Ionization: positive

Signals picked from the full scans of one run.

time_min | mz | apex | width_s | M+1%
16.02 | 658.514 | 1.5e1 | 16 | -
16.02 | 236.169 | 1.5e1 | 6 | -
16.02 | 138.976 | 1.2e1 | 7 | -
16.02 | 103.090 | 1.0e1 | 14 | -
16.02 | 117.963 | 1.0e1 | 7 | -
16.02 | 352.319 | 8.1e0 | 17 | -
16.02 | 357.255 | 6.5e0 | 7 | -
16.02 | 188.966 | 5.1e0 | 8 | -
16.04 | 528.412 | 1.0e1 | 9 | -
16.04 | 124.086 | 8.9e0 | 9 | -
16.04 | 199.181 | 8.2e0 | 18 | -
16.04 | 350.258 | 7.1e0 | 10 | -
16.04 | 122.083 | 5.1e0 | 7 | -
16.05 | 394.352 | 8.1e0 | 9 | -
16.07 | 142.096 | 1.1e1 | 8 | -
16.09 | 482.405 | 1.4e1 | 6 | -
16.09 | 482.822 | 1.2e1 | 16 | -
16.09 | 443.331 | 1.1e1 | 13 | -
16.09 | 612.170 | 9.1e0 | 5 | -
16.10 | 487.373 | 5.1e0 | 6 | -
16.10 | 1003.300 | 2.0e0 | 6 | -
16.12 | 397.343 | 5.1e0 | 9 | -
16.12 | 122.058 | 4.1e0 | 5 | -
16.12 | 100.384 | 2.0e0 | 6 | -
16.14 | 115.963 | 1.4e1 | 10 | -
16.14 | 614.482 | 1.2e1 | 16 | -
16.14 | 527.437 | 1.1e1 | 7 | -
16.14 | 698.573 | 3.0e0 | 6 | -
16.15 | 610.196 | 1.7e1 | 5 | -
16.15 | 144.986 | 1.6e1 | 14 | -
16.15 | 251.194 | 6.1e0 | 5 | -
16.15 | 377.314 | 5.1e0 | 5 | -
16.15 | 573.450 | 2.0e0 | 9 | -
16.17 | 236.173 | 1.0e1 | 11 | -
16.17 | 454.379 | 6.1e0 | 9 | -
16.17 | 281.241 | 5.1e0 | 7 | -
16.17 | 100.083 | 4.6e0 | 8 | -
16.17 | 177.060 | 4.1e0 | 12 | -
16.17 | 128.031 | 3.0e0 | 9 | -
16.19 | 339.342 | 1.3e1 | 12 | -
16.19 | 186.982 | 7.1e0 | 6 | -
16.22 | 120.061 | 6.1e0 | 7 | -
16.22 | 539.186 | 4.1e0 | 10 | -
16.22 | 427.233 | 2.0e0 | 6 | -
16.22 | 122.052 | 2.0e0 | 8 | -
16.24 | 291.254 | 8.1e0 | 19 | -
16.24 | 593.410 | 3.0e0 | 5 | -
16.26 | 144.980 | 1.6e1 | 7 | -
16.26 | 452.394 | 1.1e1 | 6 | -
16.26 | 103.087 | 8.1e0 | 6 | -
16.26 | 106.906 | 8.1e0 | 7 | -
16.27 | 335.276 | 1.0e1 | 10 | -
16.27 | 146.982 | 1.0e1 | 5 | -
16.27 | 101.009 | 6.1e0 | 10 | -
16.29 | 108.909 | 1.1e1 | 28 | -
16.29 | 142.100 | 1.1e1 | 11 | -
16.29 | 396.333 | 8.1e0 | 5 | -
16.29 | 372.282 | 3.0e0 | 8 | -
16.31 | 111.016 | 1.3e1 | 5 | -
16.31 | 138.979 | 6.1e0 | 7 | -
16.31 | 174.126 | 3.0e0 | 8 | -
16.31 | 109.103 | 2.0e0 | 9 | -
16.31 | 519.163 | 2.0e0 | 5 | -
16.32 | 610.189 | 1.4e1 | 8 | -
16.32 | 228.199 | 1.1e1 | 9 | -
16.32 | 339.357 | 7.1e0 | 5 | -
16.34 | 482.414 | 1.1e1 | 9 | -
16.34 | 145.957 | 9.9e0 | 6 | -
16.34 | 106.912 | 8.1e0 | 8 | -
16.34 | 368.299 | 3.0e0 | 8 | -
16.36 | 143.960 | 1.8e1 | 9 | -
16.36 | 184.982 | 7.1e0 | 9 | -
16.36 | 512.418 | 5.1e0 | 4 | -
16.37 | 171.148 | 1.5e1 | 12 | -
16.37 | 199.180 | 7.1e0 | 9 | -
16.39 | 111.021 | 1.8e1 | 8 | -
16.39 | 251.186 | 7.1e0 | 5 | -
16.39 | 410.927 | 3.0e0 | 6 | -
16.41 | 440.376 | 8.1e0 | 5 | -
16.41 | 182.190 | 4.1e0 | 14 | -
16.43 | 611.184 | 6.1e0 | 6 | -
16.43 | 352.316 | 6.1e0 | 6 | -
16.44 | 101.968 | 1.1e1 | 4 | -
16.44 | 101.504 | 4.1e0 | 8 | -
16.44 | 108.084 | 4.1e0 | 6 | -
16.44 | 336.330 | 3.0e0 | 6 | -
16.44 | 158.162 | 2.0e0 | 8 | -
16.46 | 335.284 | 9.1e0 | 7 | -
16.49 | 170.096 | 1.8e1 | 9 | -
16.49 | 537.182 | 8.1e0 | 8 | -
16.49 | 700.559 | 4.1e0 | 7 | -
16.51 | 103.956 | 1.4e1 | 26 | -
16.51 | 142.097 | 1.1e1 | 9 | -
16.51 | 195.124 | 7.2e0 | 14 | -
16.53 | 101.966 | 6.1e0 | 8 | -
16.55 | 498.410 | 2.0e0 | 10 | -
16.56 | 146.980 | 9.1e0 | 13 | -
16.56 | 236.170 | 5.6e0 | 6 | -
16.58 | 128.034 | 2.0e0 | 11 | -
16.58 | 143.100 | 2.0e0 | 10 | -
16.60 | 103.086 | 1.2e1 | 14 | -
16.60 | 170.100 | 1.2e1 | 8 | -
16.61 | 144.989 | 1.3e1 | 7 | -
16.61 | 145.956 | 5.1e0 | 13 | -
16.61 | 108.078 | 3.0e0 | 8 | -
16.63 | 149.936 | 1.8e1 | 10 | -
16.65 | 139.989 | 3.0e0 | 8 | -
16.66 | 106.907 | 9.8e0 | 12 | -
16.68 | 297.250 | 2.0e0 | 8 | -
16.70 | 105.955 | 1.1e1 | 4 | -
16.73 | 184.984 | 4.4e0 | 7 | -
16.77 | 112.088 | 6.1e0 | 11 | -
16.77 | 401.297 | 2.0e0 | 4 | -
16.78 | 120.060 | 4.1e0 | 7 | -
16.80 | 103.959 | 1.3e1 | 10 | -
16.80 | 654.233 | 4.1e0 | 12 | -
16.83 | 338.334 | 6.1e0 | 8 | -
16.87 | 100.507 | 1.0e1 | 3 | -
16.89 | 170.093 | 7.1e0 | 7 | -
16.90 | 143.954 | 6.1e0 | 6 | -
16.92 | 103.955 | 1.0e1 | 11 | -
16.92 | 186.981 | 2.0e0 | 10 | -
16.97 | 391.277 | 1.2e1 | 6 | -
17.00 | 100.082 | 4.1e0 | 6 | -
17.02 | 106.903 | 4.1e0 | 9 | -
17.02 | 100.014 | 2.0e0 | 7 | -
17.04 | 211.171 | 1.1e1 | 6 | -
17.04 | 108.908 | 6.1e0 | 10 | -
17.06 | 142.096 | 9.1e0 | 5 | -
17.09 | 526.439 | 5.1e0 | 12 | -
17.11 | 103.959 | 1.5e1 | 13 | -
17.11 | 149.028 | 5.1e0 | 13 | -
17.11 | 271.280 | 4.1e0 | 10 | -
17.12 | 105.956 | 8.1e0 | 9 | -
17.14 | 243.886 | 9.1e0 | 6 | -
17.16 | 103.084 | 7.1e0 | 8 | -
17.17 | 147.933 | 1.7e1 | 16 | -
17.21 | 236.968 | 1.0e1 | 7 | -
17.23 | 106.910 | 6.4e0 | 8 | -
17.28 | 149.934 | 1.8e1 | 28 | -
17.31 | 108.083 | 6.1e0 | 6 | -
17.34 | 146.980 | 7.1e0 | 6 | -
17.43 | 147.937 | 1.5e1 | 13 | -
17.43 | 391.290 | 5.1e0 | 7 | -
17.46 | 146.985 | 6.1e0 | 7 | -
17.48 | 234.962 | 1.1e1 | 11 | -
17.48 | 236.964 | 9.1e0 | 6 | -
17.50 | 108.902 | 4.3e0 | 6 | -
17.51 | 170.094 | 8.1e0 | 15 | -
17.55 | 684.202 | 1.3e1 | 5 | -
17.57 | 147.933 | 1.3e1 | 8 | -
17.57 | 105.954 | 7.1e0 | 15 | -
17.58 | 108.080 | 7.1e0 | 10 | -
17.60 | 146.983 | 1.0e1 | 9 | -
17.62 | 482.838 | 6.1e0 | 6 | -
17.62 | 523.858 | 4.1e0 | 6 | -
17.63 | 108.084 | 1.2e1 | 8 | -
17.65 | 106.902 | 4.1e0 | 11 | -
17.67 | 443.324 | 8.1e0 | 6 | -
17.67 | 182.193 | 6.8e0 | 10 | -
17.67 | 528.397 | 4.1e0 | 7 | -
17.68 | 135.002 | 4.1e0 | 5 | -
17.70 | 357.266 | 1.8e1 | 9 | -
17.70 | 459.324 | 3.0e0 | 7 | -
17.72 | 313.242 | 1.5e1 | 8 | -
17.72 | 489.351 | 8.1e0 | 7 | -
17.72 | 284.299 | 3.0e0 | 8 | -
17.75 | 108.909 | 7.1e0 | 8 | -
17.89 | 148.967 | 1.5e1 | 8 | -
17.92 | 492.719 | 1.7e1 | 6 | -
17.92 | 176.978 | 1.4e1 | 4 | -
17.94 | 127.457 | 1.7e1 | 13 | -
17.97 | 708.555 | 1.9e1 | 11 | -
17.99 | 247.865 | 1.4e1 | 12 | -
18.01 | 637.612 | 1.9e1 | 14 | -
18.02 | 399.745 | 1.6e1 | 11 | -
18.02 | 634.608 | 1.6e1 | 8 | -
18.02 | 856.415 | 1.4e1 | 12 | -
18.04 | 664.558 | 1.9e1 | 10 | -
18.04 | 176.973 | 1.8e1 | 12 | -
18.04 | 794.498 | 1.5e1 | 8 | -
18.06 | 624.590 | 1.9e1 | 10 | -
18.06 | 660.563 | 1.8e1 | 7 | -
18.06 | 750.512 | 1.5e1 | 9 | -
18.06 | 625.596 | 1.4e1 | 18 | -
18.06 | 731.533 | 1.3e1 | 12 | -
18.08 | 365.790 | 1.7e1 | 6 | -
18.08 | 628.594 | 1.6e1 | 7 | -
18.08 | 754.530 | 1.4e1 | 9 | -
18.08 | 420.779 | 1.3e1 | 11 | -
18.08 | 948.348 | 9.6e0 | 7 | -
18.09 | 236.939 | 1.2e1 | 6 | -
18.09 | 163.941 | 1.1e1 | 21 | -
18.11 | 666.582 | 2.0e1 | 10 | -
18.13 | 294.883 | 1.3e1 | 6 | -
18.13 | 612.599 | 1.2e1 | 9 | -
18.13 | 741.517 | 1.0e1 | 8 | -
18.13 | 716.539 | 1.0e1 | 7 | -
18.14 | 160.967 | 6.1e0 | 5 | -
18.18 | 110.979 | 1.2e1 | 18 | -
